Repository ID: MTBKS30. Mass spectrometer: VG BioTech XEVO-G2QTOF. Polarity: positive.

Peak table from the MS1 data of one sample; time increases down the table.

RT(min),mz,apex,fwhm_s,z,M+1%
7.81,184.985,4.0e2,8,-,-
7.81,224.169,1.9e2,5,-,-
7.81,251.200,1.6e2,2,-,-
7.82,283.177,1.5e2,4,-,-
7.82,90.503,1.5e2,10,-,-
7.82,130.051,1.4e2,5,-,-
7.82,283.605,1.3e2,6,-,-
7.83,471.269,2.5e2,3,-,-
7.83,142.122,2.1e2,3,-,-
7.83,504.300,2.0e2,5,-,-
7.83,113.016,1.6e2,3,-,-
7.83,449.225,1.3e2,3,-,-
7.83,469.247,3.4e2,2,-,-
7.83,171.148,1.4e2,5,-,-
7.83,195.990,1.4e2,4,-,-
7.84,434.235,1.8e2,2,-,-
7.84,224.165,2.3e2,15,-,-
7.84,163.144,1.3e2,2,-,-
7.85,149.932,1.4e2,3,-,-
7.86,163.037,2.6e2,6,-,-
7.86,487.277,1.7e2,6,-,-
7.86,199.169,1.6e2,3,-,-
7.86,186.957,1.4e2,3,-,-
7.86,223.987,1.7e2,6,-,-
7.87,583.222,1.5e2,1,-,-
7.87,90.506,3.1e2,7,-,-
7.87,110.019,1.7e2,7,-,-
7.87,223.991,1.6e2,2,-,-
7.87,135.083,1.3e2,3,-,-
7.87,284.605,1.3e2,2,-,-
7.88,111.518,2.4e2,2,-,-
7.88,213.185,1.5e2,7,-,-
7.88,269.208,1.4e2,9,-,-
7.88,470.258,1.4e2,5,-,-
7.88,266.634,1.3e2,3,-,-
7.89,407.298,1.8e2,3,-,-
7.89,251.201,1.4e2,6,-,-
7.89,525.227,7.3e2,7,-,-
7.89,532.327,5.1e2,3,-,-
7.89,304.119,1.9e2,5,-,-
